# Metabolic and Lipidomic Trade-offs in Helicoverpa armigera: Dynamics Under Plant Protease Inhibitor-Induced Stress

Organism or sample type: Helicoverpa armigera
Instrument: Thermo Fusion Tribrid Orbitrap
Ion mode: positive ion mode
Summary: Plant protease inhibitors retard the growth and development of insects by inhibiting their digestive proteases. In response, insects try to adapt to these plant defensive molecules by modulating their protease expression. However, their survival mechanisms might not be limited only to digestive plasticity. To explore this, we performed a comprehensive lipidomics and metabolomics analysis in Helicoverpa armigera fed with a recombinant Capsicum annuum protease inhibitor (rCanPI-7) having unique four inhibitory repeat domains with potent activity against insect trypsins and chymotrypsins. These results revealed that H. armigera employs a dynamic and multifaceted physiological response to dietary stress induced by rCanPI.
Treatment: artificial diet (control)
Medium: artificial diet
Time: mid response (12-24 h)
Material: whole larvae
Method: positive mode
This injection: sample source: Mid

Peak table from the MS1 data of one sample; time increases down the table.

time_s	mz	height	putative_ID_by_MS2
633	719.5711	3.3e6	C39H79N2O7P [M+H]+
633	1184.3409	2.0e6
633	702.5070	1.7e6	C38H72NO8P [M+H]+
633	782.4801	1.5e6
633	584.5615	1.3e6	C36H74NO4+
634	701.5592	3.1e7	C39H77N2O6P [M+H]+
634	782.6490	1.4e6
636	783.5548	6.7e6
636	731.5715	1.4e6
638	1184.8432	2.6e6
638	570.5093	1.3e6	C34H68NO5+
640	596.5252	4.6e6	C36H70NO5+
640	863.5657	1.7e6	C45H83O13P [M+H]+
640	783.6269	1.4e6
640	794.5640	1.3e6
643	1194.8181	3.7e6
643	796.5926	2.8e6
643	626.5355	2.0e6	C37H72NO6+
643	1196.3362	1.6e6
645	661.5279	1.8e7	C36H74N2O6P+
645	880.5908	6.9e6	PI 36:2, C45H83O13P [M+NH4]+
645	766.5590	1.2e6	C40H77O10P [M+NH4]+
647	744.5539	3.0e7	C41H78NO8P [M+H]+
647	652.5512	6.3e6	C39H70O6 [M+NH4]+
647	728.5232	3.1e6
647	492.4776	1.3e6
648	540.5351	2.0e8	C34H70NO3+
648	804.5513	4.6e7
648	534.4879	2.5e6
648	690.5075	2.4e6
648	778.5362	2.3e6	C42H78NNaO8P+
648	805.0539	2.0e6
648	510.4878	1.7e6
648	766.5362	1.6e6	C41H78NNaO8P+
648	568.4938	1.6e6	C34H66NO5+
648	872.5378	1.6e6
648	577.4831	1.5e6	C36H65O5+
648	792.5502	1.4e6
648	657.5063	1.3e6
648	820.5265	1.3e6
648	581.5141	1.2e6	C36H69O5+
650	770.5700	1.9e7	C43H81NO8P+
650	808.5852	4.3e6
650	563.5034	2.1e6	C36H67O4+
650	608.5251	1.5e6
652	788.5429	5.5e6	PS 36:2, C42H78NO10P [M+H]+
654	716.5231	2.5e8	PE 34:2, C39H74NO8P [M+H]+
654	738.5051	8.4e6	C39H74NO8P [M+Na]+
654	566.5509	2.5e6	C36H72NO3+
654	724.5284	2.3e6	C41H74NO7P [M+H]+
654	706.5390	2.0e6	PC 30:0, C38H76NO8P [M+H]+
654	703.5390	1.5e6
655	575.5035	2.4e6	C37H67O4+
657	725.5571	3.4e6
657	724.5722	2.2e6
657	610.5410	2.1e6
657	593.5142	2.0e6	C37H69O5+
659	742.5388	2.4e8	PE 36:3, C41H76NO8P [M+H]+
659	703.5754	1.8e8
659	764.5203	6.9e6	C41H76NO8P [M+Na]+
659	733.5853	2.8e6
659	606.5095	1.8e6	DG 34:4, C37H64O5 [M+NH4]+
661	732.5543	2.5e7
664	745.5856	1.6e7
664	780.5528	1.4e7
664	758.5297	6.4e6
664	715.5755	4.8e6	SM 35:2;O2, C40H79N2O6P [M+H]+
664	279.2318	2.5e6
664	758.5179	2.3e6
664	769.5597	1.8e6
664	601.5192	1.3e6	C39H69O4+
664	628.5513	1.3e6
664	675.5438	1.3e6	C37H76N2O6P+
664	1148.8443	1.2e6
666	758.5700	9.9e8	C42H81NO8P+
667	632.5250	5.5e6	DG 36:5, C39H66O5 [M+NH4]+
667	654.5669	1.7e6
669	758.5382	7.2e6
669	768.5547	1.6e6
671	784.5310	2.5e6
671	783.0722	1.8e6
672	784.6292	4.9e6
672	518.4932	2.8e6	C34H64NO2+
674	687.5439	2.0e6
674	798.6088	1.4e6
676	784.5859	1.0e9
676	730.5384	8.5e6	C40H77NO8P+
676	785.5456	3.4e6
678	705.5925	3.9e6	SM 34:0;O2, C39H81N2O6P [M+H]+
678	784.6410	2.2e6
678	808.5872	1.8e6
678	795.5762	1.7e6
678	1174.3576	1.4e6
679	806.5671	2.1e7
679	784.5437	7.0e6
679	793.5580	1.3e6
681	812.6082	2.3e6
681	1185.3481	1.3e6
681	1187.8665	1.2e6
683	807.0695	1.3e6
683	612.5929	1.3e6	C38H78NO4+
685	746.5698	9.5e6
685	610.5417	2.0e6
686	718.5385	5.9e7	C39H77NO8P+
686	810.6010	1.7e7	C46H84NO8P [M+H]+
686	740.5215	3.0e6	C39H76NO8P [M+Na]+
686	808.5725	1.8e6
688	747.6013	1.8e7	C41H84N2O7P+
688	582.5093	5.2e6
688	750.5445	1.6e6
688	561.4881	1.5e6	C36H65O4+
690	726.5436	2.7e7	C41H77NO7P+
690	717.5909	1.5e7	C40H81N2O6P [M+H]+
690	689.5595	1.4e7
690	538.5195	1.2e7
690	562.5195	6.2e6
690	520.5089	5.8e6
690	560.5016	1.5e6
691	752.5593	5.3e6
691	759.5999	4.1e6
691	751.5727	3.3e6
691	728.6037	2.5e6
693	729.5909	9.6e7	C41H82N2O6P+
695	744.5544	2.2e8
695	634.5411	2.0e8
695	608.5251	7.8e6	C37H70NO5+
695	617.5143	6.1e6	C39H69O5+
695	766.5359	5.9e6
695	599.5035	2.2e6
695	337.2736	2.1e6
696	770.5699	9.0e6	C43H81NO8P+
696	752.6033	1.7e6
696	655.4705	1.3e6
698	639.4959	1.1e7
698	730.5651	1.5e6
700	772.5855	5.9e7	C43H82NO8P [M+H]+
700	279.2318	6.0e6	C18H31O2+
701	568.5666	7.4e7	C36H74NO3+
701	490.4255	1.5e7	C31H56NO3+
701	473.3989	6.4e6	alpha-TOCHOPHERYL ACETATE, C31H52O3 [M+H]+
701	794.5665	1.8e6
703	798.6009	4.6e6	C45H85NO8P+
703	596.5251	2.1e6	DG 33:2, C36H66O5 [M+NH4]+
705	749.6179	2.6e6
705	537.5354	1.2e6
705	719.6080	1.2e6
707	760.5854	3.3e8	C42H82NO8P [M+H]+
707	734.5695	1.1e7
707	594.5822	5.8e6	C38H76NO3+
710	663.4541	1.7e8
710	680.4805	1.3e8
710	685.4355	3.8e6
710	760.5447	2.0e6
710	582.5455	1.9e6
710	760.5533	1.8e6
710	708.5117	1.7e6
710	564.5352	1.2e6	C36H70NO3+
712	546.5245	4.6e6	C36H68NO2+
712	707.4906	1.2e6
712	663.4211	1.2e6
714	731.6064	2.2e8	SM 36:1;O2, C41H83N2O6P [M+H]+
714	773.6171	9.6e6
714	753.5886	5.0e6	C41H83N2NaO6P+
714	762.6190	1.5e6
715	743.6063	3.6e6	SM 37:2;O2, C42H83N2O6P [M+H]+
715	731.5685	1.5e6
717	728.5592	6.5e7	C41H79NO7P+
717	750.5411	2.4e6
720	786.6013	7.7e8	C44H85NO8P+
720	761.6163	3.0e6
722	812.6164	2.9e7	C46H87NO8P+
722	786.5586	5.2e6
722	787.5605	2.4e6
722	650.5358	2.3e6	C39H68O6 [M+NH4]+
722	575.5035	2.2e6
722	313.2735	1.5e6
722	786.6567	1.5e6
722	744.6089	1.3e6
722	593.5139	1.1e6
724	610.5406	6.0e7
724	746.5698	2.7e7
724	730.5753	2.2e7	C41H81NO7P+
724	786.5676	4.6e6
724	601.5192	4.4e6
724	619.5298	3.7e6
724	615.4961	3.2e6
724	337.2735	3.2e6	C21H37O3+
724	584.5615	2.1e6
724	339.2892	1.9e6
724	676.5510	1.8e6	C41H70O6 [M+NH4]+
725	636.5564	1.6e8	DG 36:3, C39H70O5 [M+NH4]+
729	641.5116	7.5e6	C39H70O5 [M+Na]+
729	548.5402	7.5e6
729	754.5750	7.1e6	C43H81NO7P+
729	590.5507	3.9e6
729	786.6448	2.9e6
729	780.6519	2.7e6
731	566.5507	1.9e7	C36H72NO3+
734	808.5827	1.7e7
734	733.6236	1.1e7	SM 36:0;O2, C41H85N2O6P [M+H]+
734	776.6363	7.6e6
734	588.5329	1.6e6
736	742.5749	3.4e6	C42H81NO7P+
740	774.6014	2.1e7
740	775.6328	1.4e7
740	624.5563	2.5e6	DG 35:2, C38H70O5 [M+NH4]+
740	876.5703	1.5e6
740	796.5829	1.3e6
743	745.6221	2.3e7	SM 37:1;O2, C42H85N2O6P [M+H]+
743	592.5301	2.6e6	C37H70NO4+
743	565.5667	2.2e6
743	788.6334	2.0e6
743	744.5912	1.7e6
743	767.6038	1.2e6
743	752.5570	1.2e6
745	652.5512	1.8e7	C39H74NO6+
745	757.6218	1.5e7	C43H85N2O6P [M+H]+
745	591.4961	6.5e6
745	1160.0031	5.1e6
745	293.2473	4.4e6	C19H33O2+
745	610.5770	3.5e6	C38H76NO4+
745	604.5664	2.1e6	C39H73NO3 [M+H]+
745	657.5066	1.9e6	C39H70NaO6+
745	592.5666	1.7e6
747	586.5407	5.5e6	DG 32:0, C35H68O5 [M+NH4]+
747	1186.0187	4.9e6
747	678.5669	4.1e6	C41H72O6 [M+NH4]+
747	574.5559	3.2e6	C38H72NO2+
747	551.5035	3.1e6	C35H67O4+
747	580.5664	2.7e6	C37H74NO3+
748	596.5978	6.1e7	C38H78NO3+
748	617.5117	8.3e6	C37H70NaO5+
748	688.6089	1.5e6
750	612.5564	3.6e7	DG 34:1, C37H70O5 [M+NH4]+
750	732.5904	4.2e6	C41H83NO7P+
750	339.2892	3.2e6	C21H39O3+
750	577.5192	2.5e6	C37H70O5 [M+H-H2O]+
750	313.2735	1.8e6
750	595.5300	1.5e6
752	638.5722	7.5e7	DG 36:2, C39H72O5 [M+NH4]+
752	756.5906	3.7e7	C43H83NO7P+
752	800.6164	1.4e7	C45H86NO8P [M+H]+
752	928.7604	7.2e6
752	782.6670	2.8e6
752	603.5348	2.7e6	C39H71O4+
752	778.5731	2.0e6	C43H82NNaO7P+
752	621.5456	1.6e6
754	622.6135	8.3e6	C40H80NO3+
754	770.6062	2.9e6
754	777.6490	2.4e6
756	643.5273	9.9e6
756	664.5877	4.4e6	DG 38:3, C41H74O5 [M+NH4]+
757	758.6062	1.7e7
757	789.6446	2.3e6
757	612.5928	2.1e6
757	747.6385	2.1e6	SM 37:0;O2, C42H87N2O6P [M+H]+
757	780.5893	1.2e6
759	930.7759	9.6e6	C57H104NO8+
759	628.5513	2.7e6	TG 34:0, C37H70O6 [M+NH4]+
759	618.5822	2.6e6
761	935.7314	4.5e6
761	624.5928	1.3e6	C39H78NO4+
763	594.5822	4.8e6
763	594.5460	1.5e6	C37H72NO4+
763	576.5718	1.5e6
765	788.6165	1.9e8	C44H86NO8P [M+H]+
765	762.6012	1.3e7	PC 34:0, C42H84NO8P [M+H]+
765	801.6481	5.1e6
766	810.5985	1.1e7	C44H86NNaO8P+
766	772.6221	8.5e6	C44H87NO7P+
766	878.5865	1.7e6
770	781.6205	3.5e6	C43H87N2O6P [M+Na]+
772	759.6376	3.9e7	SM 38:1;O2, C43H87N2O6P [M+H]+
772	840.6480	4.5e6
772	696.5929	3.0e6	C45H78NO4+
772	654.5673	2.0e6	C39H72O6 [M+NH4]+
772	771.6379	1.4e6	SM 39:2;O2, C44H87N2O6P [M+H]+
774	759.6115	1.6e6
776	638.6080	1.5e6	C40H80NO4+
776	680.5826	1.2e6
777	614.5721	1.0e7	DG 34:0, C37H72O5 [M+NH4]+
777	619.5274	7.8e6
777	579.5348	6.1e6	C37H71O4+
779	814.6322	2.9e7	C46H88NO8P [M+H]+
779	932.7913	1.5e7	C57H106NO8+
779	640.5879	1.0e7
779	906.7760	6.5e6	C55H104NO8+
779	904.7604	5.1e6	C55H98O8 [M+NH4]+
779	911.7313	3.7e6
781	937.7465	7.4e6
781	913.7688	3.5e6
781	645.5432	2.6e6
781	909.7159	1.9e6
781	760.6218	1.6e6
785	666.6034	4.8e6	DG 38:2, C41H76O5 [M+NH4]+
785	762.6572	1.8e6
785	836.6144	1.7e6
785	671.5588	1.2e6	C41H76O5 [M+Na]+
787	624.6293	1.8e7
792	915.7053	4.4e6
794	910.7500	1.3e7	C57H100NO7+
794	802.6329	4.7e6	PC 37:1, C45H88NO8P [M+H]+
794	803.6642	3.3e6
794	656.5827	3.2e6	TG 36:0, C39H74O6 [M+NH4]+
794	884.7346	2.0e6
794	798.6377	1.7e6	C46H88NO7P [M+H]+
794	858.7190	1.2e6
796	647.4598	2.0e8	C42H64O3P+
796	773.6538	3.9e6	SM 39:1;O2, C44H89N2O6P [M+H]+
796	698.6086	1.5e6	C45H80NO4+
796	682.5987	1.5e6	TG 38:1, C41H76O6 [M+NH4]+
798	908.7925	4.8e6	C55H106NO8+
798	785.6537	4.5e6	C45H90N2O6P+
798	939.7616	3.7e6
798	913.7464	3.3e6
798	647.4349	1.6e6
800	814.6711	2.1e7
800	934.8078	5.3e6
802	872.7348	1.6e6
804	642.6041	6.8e6	DG 36:0, C39H76O5 [M+NH4]+
804	647.5572	3.5e6
804	607.5665	3.2e6	C39H75O4+
804	834.7191	1.4e6
806	860.7345	1.0e7
806	865.6899	2.4e6
806	668.6196	1.2e6	DG 38:1, C41H78O5 [M+NH4]+
809	912.7663	1.4e8
809	917.7199	2.8e7
809	886.7502	1.9e7
809	891.7055	3.7e6
811	939.7780	5.0e6
811	684.6141	2.4e6	TG 38:0, C41H78O6 [M+NH4]+
811	933.6949	1.7e6
815	699.5960	1.5e6
817	874.7502	4.3e6
819	900.7661	1.3e6
821	787.6694	2.3e6
821	867.7054	2.0e6
824	836.7343	2.3e6
826	862.7499	1.1e7
828	914.7812	2.1e8
828	888.7657	1.3e8	C55H102NO7+
828	919.7353	2.1e7
828	893.7204	1.1e7
828	816.6481	6.4e6	C46H90NO8P [M+H]+
828	941.7921	5.3e6
828	935.7104	1.3e6
828	884.7354	1.2e6
832	812.6553	5.7e7
832	795.6290	4.4e6
833	876.7658	4.1e6
833	817.6109	3.3e6
833	892.7396	2.6e6	TG 54:8, C57H94O6 [M+NH4]+
833	839.6665	1.4e6
835	712.6454	1.6e6	TG 40:0, C43H82O6 [M+NH4]+
835	882.7351	1.2e6
837	902.7813	3.2e6
837	800.6535	2.2e6	C46H90NO7P [M+H]+
837	838.7501	1.8e6	C51H100NO7+
839	842.6638	4.0e6	C48H92NO8P [M+H]+
839	764.6767	2.4e6
841	816.7077	1.6e7
841	921.7505	1.3e7
841	943.8095	3.8e6
841	790.6921	3.4e6	TG 46:3, C49H88O6 [M+NH4]+
841	821.6631	1.3e6
842	916.7962	1.3e8
842	864.7656	1.5e7	C53H102NO7+
842	895.7360	1.0e7
842	772.6491	1.4e6
842	869.7216	1.3e6
842	854.7240	1.3e6	TG 51:6, C54H92O6 [M+NH4]+
844	890.7815	1.2e8	C55H104NO7+
848	868.7393	2.7e7	TG 52:6, C55H94O6 [M+NH4]+
848	842.7236	1.7e7
848	942.8136	2.4e6
850	894.7545	1.0e8
850	899.7098	5.7e6
850	778.6925	2.5e6	TG 45:2, C48H88O6 [M+NH4]+
850	878.7816	2.2e6
850	873.6947	1.5e6
851	830.7237	1.4e7	TG 49:4, C52H92O6 [M+NH4]+
851	904.7968	3.7e6
851	672.5963	1.2e6
853	804.7080	4.3e6	TG 47:3, C50H90O6 [M+NH4]+
855	856.7391	3.8e7
855	882.7553	1.1e7	TG 53:6, C56H96O6 [M+NH4]+
855	866.7810	8.3e6	C53H104NO7+
855	923.7641	4.2e6
855	897.7505	4.1e6
855	766.6923	2.6e6	TG 44:1, C47H88O6 [M+NH4]+
855	861.6948	2.0e6
855	740.6767	1.3e6
857	892.7964	5.4e7
857	918.8111	4.7e7	C57H104O7 [M+NH4]+
857	818.7234	3.2e7
857	792.7077	2.3e7
857	849.6943	5.0e6
857	823.6792	1.2e6
858	844.7388	2.0e8	TG 50:4, C53H94O6 [M+NH4]+
